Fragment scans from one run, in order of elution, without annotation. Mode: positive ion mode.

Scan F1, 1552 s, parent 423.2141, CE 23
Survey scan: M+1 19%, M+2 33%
#1 423.214 100
#2 228.969 8
#3 306.352 6
#4 377.451 6
#5 175.059 6
#6 99.980 6
#7 355.934 5
#8 184.148 5

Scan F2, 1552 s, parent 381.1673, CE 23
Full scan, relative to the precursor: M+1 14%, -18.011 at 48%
#1 381.167 100
#2 228.965 11
#3 88.978 8
#4 207.126 7
#5 159.185 7
#6 68.009 7
#7 166.801 7

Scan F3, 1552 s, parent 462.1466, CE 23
#1 202.089 100
#2 228.973 93
#3 340.303 59
#4 445.279 56
#5 311.125 50
#6 53.934 47

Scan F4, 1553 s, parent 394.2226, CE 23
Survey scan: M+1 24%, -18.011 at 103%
#1 143.833 100
#2 196.076 95
#3 337.011 95
#4 134.009 91
#5 324.320 91
#6 151.194 90
#7 370.980 86
#8 164.186 86
#9 342.187 84
#10 148.898 81
#11 147.158 79

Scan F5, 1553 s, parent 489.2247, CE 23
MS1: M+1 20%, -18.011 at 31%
#1 489.224 100
#2 228.961 8
#3 293.143 6
#4 275.223 5
#5 350.359 5
#6 74.064 5
#7 155.180 4

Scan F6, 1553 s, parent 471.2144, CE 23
#1 471.214 100
#2 202.089 27
#3 423.119 15
#4 161.180 15
#5 208.064 15
#6 289.708 14
#7 406.354 14
#8 57.951 13
#9 57.983 11

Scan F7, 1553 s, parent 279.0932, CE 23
#1 279.093 100
#2 202.089 16
#3 228.971 13
#4 96.942 9
#5 242.014 8
#6 88.978 8
#7 77.093 7

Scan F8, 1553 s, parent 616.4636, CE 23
#1 164.921 100
#2 103.055 96
#3 273.735 93
#4 109.093 90
#5 104.923 90
#6 512.845 88
#7 210.125 86
#8 91.986 84

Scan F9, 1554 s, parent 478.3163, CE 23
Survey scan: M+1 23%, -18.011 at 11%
#1 202.089 100
#2 424.895 59
#3 303.727 57
#4 55.914 55
#5 438.835 54
#6 387.387 51
#7 231.129 51
#8 313.337 48

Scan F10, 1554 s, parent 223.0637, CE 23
#1 223.064 100
#2 213.827 18
#3 127.172 16
#4 135.003 16
#5 166.877 15

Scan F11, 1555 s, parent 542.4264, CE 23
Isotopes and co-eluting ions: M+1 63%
#1 228.975 100
#2 228.961 98
#3 225.275 74
#4 88.978 61
#5 111.937 56
#6 439.857 55
#7 60.078 53

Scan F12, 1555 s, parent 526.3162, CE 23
#1 228.966 100
#2 80.859 15
#3 79.615 14
#4 168.530 14
#5 156.512 14
#6 79.409 13
#7 59.428 13
#8 395.225 13
#9 167.895 13

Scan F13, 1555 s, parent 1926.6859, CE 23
#1 228.970 100
#2 202.089 40
#3 660.436 23
#4 387.270 21
#5 225.628 21
#6 167.899 20
#7 239.559 20
#8 457.100 19
#9 1716.172 19

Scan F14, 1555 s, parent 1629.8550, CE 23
#1 624.199 100
#2 1192.900 86
#3 206.797 84
#4 1071.470 78
#5 876.244 77
#6 176.548 77
#7 344.353 69
#8 311.755 69
#9 370.110 69
#10 150.663 68
#11 238.767 67

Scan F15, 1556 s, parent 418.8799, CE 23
#1 311.938 100
#2 228.965 99
#3 236.856 91
#4 99.048 87
#5 172.158 85
#6 268.217 83
#7 109.869 82
#8 232.133 82

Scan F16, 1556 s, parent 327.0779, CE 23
#1 202.078 100
#2 327.077 69
#3 130.943 18
#4 313.724 17
#5 228.973 17
#6 68.007 15

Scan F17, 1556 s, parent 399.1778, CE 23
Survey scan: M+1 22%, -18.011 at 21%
#1 399.178 100
#2 202.078 12
#3 126.126 2
#4 78.874 2
#5 68.959 2

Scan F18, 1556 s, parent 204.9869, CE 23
#1 204.987 100
#2 202.078 54
#3 88.978 16
#4 154.921 10
#5 51.030 9

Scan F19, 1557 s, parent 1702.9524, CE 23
#1 202.078 100
#2 1647.261 21
#3 228.968 20
#4 274.327 20
#5 159.422 19
#6 289.333 18

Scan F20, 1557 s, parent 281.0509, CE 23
#1 202.078 100
#2 281.052 54
#3 73.043 23
#4 189.932 20
#5 93.086 19
#6 195.870 18
#7 145.902 18
#8 127.064 18
#9 87.940 17

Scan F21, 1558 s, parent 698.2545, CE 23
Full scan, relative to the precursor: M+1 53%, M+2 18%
#1 202.078 100
#2 228.965 32
#3 369.124 19
#4 599.945 17
#5 203.085 17
#6 282.247 16
#7 368.731 15
#8 90.992 14
#9 90.995 14
#10 95.912 14

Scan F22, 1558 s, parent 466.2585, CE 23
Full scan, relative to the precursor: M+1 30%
#1 202.078 100
#2 228.969 34
#3 80.693 17
#4 70.486 16
#5 80.658 16
#6 52.674 16
#7 80.258 16
#8 216.829 16
#9 55.651 15
#10 115.564 15
#11 95.288 14

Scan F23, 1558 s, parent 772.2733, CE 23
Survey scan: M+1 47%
#1 202.078 100
#2 228.969 20
#3 430.732 18
#4 239.095 18
#5 400.289 17
#6 284.801 16

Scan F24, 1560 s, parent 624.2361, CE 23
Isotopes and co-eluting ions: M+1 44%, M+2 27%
#1 202.090 100
#2 228.970 68
#3 439.712 64
#4 127.888 64
#5 513.902 63
#6 88.979 63
#7 129.142 56
#8 407.016 56
#9 88.985 52
#10 108.923 45

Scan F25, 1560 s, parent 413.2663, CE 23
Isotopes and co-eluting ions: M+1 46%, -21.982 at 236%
#1 413.266 100
#2 228.970 68
#3 406.178 36

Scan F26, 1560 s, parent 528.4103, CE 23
#1 165.070 100
#2 501.047 89
#3 97.000 85
#4 403.831 85
#5 247.846 81
#6 202.162 76

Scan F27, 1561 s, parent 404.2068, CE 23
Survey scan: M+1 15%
#1 228.967 100
#2 128.856 59
#3 377.581 56
#4 56.005 45

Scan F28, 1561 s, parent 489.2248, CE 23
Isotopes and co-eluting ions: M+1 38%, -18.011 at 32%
#1 228.966 100
#2 135.156 28
#3 397.052 28
#4 52.925 28
#5 190.984 27
#6 132.909 24
#7 61.904 23

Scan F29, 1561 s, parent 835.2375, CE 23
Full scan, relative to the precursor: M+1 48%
#1 357.067 100
#2 202.089 94
#3 356.070 60
#4 498.807 60
#5 351.783 57
#6 228.968 55
#7 318.261 53
#8 137.025 50
#9 129.981 44

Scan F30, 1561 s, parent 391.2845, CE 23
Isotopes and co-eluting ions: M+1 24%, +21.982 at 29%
#1 277.203 100
#2 54.971 85
#3 136.873 79
#4 62.047 77
#5 180.044 77
#6 81.959 72

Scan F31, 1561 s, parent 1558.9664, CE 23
#1 202.089 100
#2 183.058 70
#3 277.022 65
#4 357.321 64
#5 822.794 62
#6 318.648 60
#7 472.448 59
#8 200.601 58
#9 534.844 58
#10 166.179 54

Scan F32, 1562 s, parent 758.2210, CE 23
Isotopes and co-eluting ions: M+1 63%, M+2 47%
#1 299.062 100
#2 429.089 73
#3 503.107 61
#4 415.036 52
#5 281.051 49
#6 355.071 48
#7 359.029 38
#8 149.045 21
#9 239.095 19
#10 221.085 18
#11 225.043 11
#12 295.104 8
#13 758.219 8
#14 167.055 7
#15 80.948 7
#16 687.844 6
#17 341.019 6
#18 238.210 5

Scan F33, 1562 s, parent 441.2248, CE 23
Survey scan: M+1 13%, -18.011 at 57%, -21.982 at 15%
#1 441.225 100
#2 202.089 6
#3 228.970 5
#4 228.920 4
#5 228.958 4
#6 51.976 4
#7 119.086 4
#8 83.022 3
#9 250.956 3
#10 86.991 3

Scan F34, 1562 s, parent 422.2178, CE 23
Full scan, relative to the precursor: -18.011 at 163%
#1 202.089 100
#2 88.978 73
#3 93.907 63
#4 64.981 59
#5 70.079 55
#6 160.977 54
#7 76.091 53
#8 380.311 53
#9 71.034 52
#10 93.859 51
#11 54.065 50

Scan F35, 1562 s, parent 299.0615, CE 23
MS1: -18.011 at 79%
#1 225.127 100
#2 299.061 99
#3 241.132 77

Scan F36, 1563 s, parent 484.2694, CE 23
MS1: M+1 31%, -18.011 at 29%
#1 484.275 100
#2 228.967 32
#3 201.962 26
#4 107.048 26
#5 237.802 23
#6 53.012 23
#7 124.149 21

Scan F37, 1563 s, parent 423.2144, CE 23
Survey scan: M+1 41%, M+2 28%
#1 423.214 100
#2 211.106 6
#3 84.953 5
#4 136.056 5
#5 326.321 5

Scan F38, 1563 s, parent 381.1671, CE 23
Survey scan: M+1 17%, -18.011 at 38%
#1 381.167 100
#2 103.135 6
#3 193.116 6
#4 173.142 6
#5 138.053 6
#6 109.861 5
#7 56.915 5

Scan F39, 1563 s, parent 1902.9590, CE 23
#1 202.089 100
#2 280.189 87
#3 155.051 82
#4 1539.601 78
#5 163.731 78
#6 1377.253 74
#7 228.961 72
#8 409.720 71
#9 709.354 71
#10 552.233 71
#11 887.277 70
#12 154.035 68
#13 650.991 68
#14 183.863 67
#15 268.891 67
#16 265.230 67
#17 176.789 66
#18 183.825 66

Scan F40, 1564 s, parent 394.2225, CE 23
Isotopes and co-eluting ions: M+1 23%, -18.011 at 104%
#1 228.965 100
#2 373.449 59
#3 271.706 54
#4 250.992 44

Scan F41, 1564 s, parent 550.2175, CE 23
#1 202.089 100
#2 228.973 90
#3 228.959 81
#4 521.595 52
#5 158.150 50
#6 162.098 50
#7 525.528 49
#8 506.532 48

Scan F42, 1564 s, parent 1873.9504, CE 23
#1 632.883 100
#2 452.463 96
#3 1208.547 92
#4 590.116 85
#5 404.377 80

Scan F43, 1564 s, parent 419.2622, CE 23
#1 202.066 100
#2 202.089 87
#3 153.860 57
#4 156.841 53
#5 376.870 50
#6 400.999 48
#7 172.872 46
#8 384.284 45

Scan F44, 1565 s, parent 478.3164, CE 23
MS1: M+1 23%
#1 78.091 100
#2 78.931 93
#3 446.680 87
#4 58.023 85

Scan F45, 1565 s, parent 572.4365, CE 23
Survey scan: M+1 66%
#1 400.961 100
#2 205.560 96
#3 209.990 88

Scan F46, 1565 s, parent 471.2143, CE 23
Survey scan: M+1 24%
#1 228.966 100
#2 471.213 71
#3 202.089 26
#4 64.003 16
#5 355.702 14
#6 89.018 14

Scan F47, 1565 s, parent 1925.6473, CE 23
#1 202.089 100
#2 228.968 90
#3 1176.573 71
#4 1414.253 65
#5 449.484 63
#6 1682.113 63
#7 1361.827 61
#8 632.542 58
#9 179.052 54
#10 351.699 53

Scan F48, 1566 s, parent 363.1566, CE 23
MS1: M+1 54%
#1 363.157 100
#2 241.790 19
#3 300.193 18
#4 61.092 18
#5 353.427 17

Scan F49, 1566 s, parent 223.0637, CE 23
#1 223.064 100
#2 202.089 24
#3 105.144 15
#4 72.036 13
#5 96.924 12

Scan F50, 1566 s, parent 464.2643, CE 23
#1 228.960 100
#2 228.975 44
#3 233.238 26
#4 88.043 25
#5 79.975 23
#6 158.846 22

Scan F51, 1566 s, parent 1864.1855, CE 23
#1 1752.755 100
#2 993.687 96
#3 556.083 93
#4 210.941 89
#5 202.843 89
#6 291.905 84
#7 926.885 84
#8 602.034 82
#9 355.003 80
#10 193.933 80
#11 363.664 79
#12 558.564 79
#13 394.710 76
#14 186.346 76
#15 186.720 70

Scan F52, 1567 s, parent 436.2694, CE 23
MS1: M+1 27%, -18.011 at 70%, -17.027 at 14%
#1 202.066 100
#2 88.978 56
#3 370.937 49
#4 304.955 47
#5 207.023 45

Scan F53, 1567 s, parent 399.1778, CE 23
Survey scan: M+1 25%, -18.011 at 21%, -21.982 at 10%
#1 399.178 100
#2 227.746 2
#3 277.957 2
#4 103.993 2
#5 236.036 2
#6 270.939 2

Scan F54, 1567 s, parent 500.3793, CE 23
#1 224.779 100
#2 228.966 99
#3 95.085 97
#4 307.355 89
#5 255.255 89
#6 70.075 87

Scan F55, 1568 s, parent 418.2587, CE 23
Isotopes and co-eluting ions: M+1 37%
#1 228.965 100
#2 88.978 21
#3 209.898 21
#4 246.268 19
#5 145.815 19
#6 141.879 18
#7 107.987 18
#8 60.026 17
#9 371.387 17
#10 67.993 17
#11 326.767 17
#12 203.069 17

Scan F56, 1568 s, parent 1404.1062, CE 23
#1 304.187 100
#2 312.927 99
#3 880.351 97
#4 212.077 96
#5 722.348 96
#6 308.698 92
#7 208.827 92
#8 879.318 86

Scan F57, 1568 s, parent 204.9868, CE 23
#1 204.987 100
#2 202.089 18
#3 88.978 16
#4 137.086 11
#5 70.028 11
#6 48.931 11

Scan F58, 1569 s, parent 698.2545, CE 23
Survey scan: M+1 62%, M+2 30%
#1 202.089 100
#2 228.966 83
#3 239.095 73
#4 325.955 71
#5 80.948 66
#6 262.001 64
#7 88.978 62
#8 366.727 61
#9 520.430 59
#10 141.091 57
#11 189.811 55
#12 299.695 53
#13 659.517 53
#14 199.024 50

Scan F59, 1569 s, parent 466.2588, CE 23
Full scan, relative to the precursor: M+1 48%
#1 228.970 100
#2 98.109 74
#3 231.269 70
#4 83.034 59

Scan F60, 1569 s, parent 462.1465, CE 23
#1 228.960 100
#2 228.976 54
#3 305.717 25
#4 114.076 23
#5 251.099 23
#6 124.912 22

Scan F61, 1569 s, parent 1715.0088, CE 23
#1 203.085 100
#2 221.648 22
#3 1481.665 20
#4 1472.843 19
#5 1102.368 19
#6 228.970 19
#7 156.716 18
#8 200.645 16

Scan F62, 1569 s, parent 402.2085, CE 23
#1 98.997 100
#2 65.977 97
#3 378.006 97
#4 68.920 92
#5 225.243 88
#6 246.824 85
#7 334.128 85
#8 55.983 80
#9 179.992 77

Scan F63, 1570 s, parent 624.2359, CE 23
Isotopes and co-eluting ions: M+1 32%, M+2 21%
#1 228.961 100
#2 202.089 96
#3 247.176 54
#4 354.888 54
#5 423.792 52
#6 419.359 47
#7 368.680 46
#8 477.344 46
#9 307.744 45
#10 92.068 43
#11 81.975 38

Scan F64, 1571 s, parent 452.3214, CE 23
#1 202.089 100
#2 92.145 53
#3 314.413 51
#4 354.359 51
#5 88.035 50
#6 53.095 49
#7 185.338 47
#8 151.790 47
#9 127.721 46

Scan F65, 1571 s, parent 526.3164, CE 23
#1 202.066 100
#2 228.960 66
#3 218.815 53
#4 228.972 49
#5 167.035 47
#6 277.754 46
#7 268.250 46
#8 111.025 43

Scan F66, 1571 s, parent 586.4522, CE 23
#1 202.078 100
#2 586.451 21
#3 179.867 18
#4 467.361 15
#5 247.132 14
#6 506.759 13
#7 169.887 13

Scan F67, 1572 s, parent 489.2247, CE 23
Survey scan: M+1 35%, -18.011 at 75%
#1 489.226 100
#2 202.078 26
#3 228.969 5
#4 95.911 5
#5 429.345 5
#6 399.043 5
#7 368.250 5
#8 424.919 5

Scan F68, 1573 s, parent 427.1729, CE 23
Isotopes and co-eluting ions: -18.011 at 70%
#1 202.078 100
#2 427.173 60
#3 228.968 14
#4 247.256 12
#5 295.339 12

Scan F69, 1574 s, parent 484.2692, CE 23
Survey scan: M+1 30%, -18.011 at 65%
#1 202.078 100
#2 484.276 62
#3 228.970 24
#4 228.957 19
#5 112.144 16
#6 267.204 16
#7 54.066 16

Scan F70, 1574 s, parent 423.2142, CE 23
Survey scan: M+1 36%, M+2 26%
#1 423.214 100
#2 178.804 6
#3 163.002 5
#4 228.964 5
#5 170.912 5
#6 126.850 5
#7 356.135 5

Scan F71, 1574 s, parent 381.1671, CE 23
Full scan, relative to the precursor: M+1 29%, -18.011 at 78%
#1 381.167 100
#2 202.078 42
#3 228.964 11
#4 167.920 7
#5 70.098 7
#6 80.053 6
#7 74.926 6
#8 79.919 6
#9 176.050 6

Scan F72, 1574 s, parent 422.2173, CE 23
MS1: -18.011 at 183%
#1 202.077 100
#2 228.962 27
#3 311.134 24
#4 124.857 20
#5 93.864 20
#6 89.097 20
#7 90.909 19
#8 107.942 19
#9 63.973 18

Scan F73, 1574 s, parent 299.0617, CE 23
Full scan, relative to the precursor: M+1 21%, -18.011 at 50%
#1 202.078 100
#2 225.127 40
#3 299.063 27
#4 183.102 16
#5 273.155 16
#6 98.949 16
#7 208.226 16
#8 149.165 15
#9 114.034 15
#10 156.827 13

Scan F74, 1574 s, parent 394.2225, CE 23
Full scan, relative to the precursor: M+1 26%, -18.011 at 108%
#1 228.960 100
#2 88.978 92
#3 333.122 50
#4 346.843 40

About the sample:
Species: Homo sapiens
MS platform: Thermo Orbitrap Exploris 240
Run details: material: cultured fibroblast cells; strain: HFF-hTERT fibroblasts; time: 72 hours post infection; treatment: mock infection; sample source: Primary human fibroblast cells (HFF); infection status: Uninfected
Data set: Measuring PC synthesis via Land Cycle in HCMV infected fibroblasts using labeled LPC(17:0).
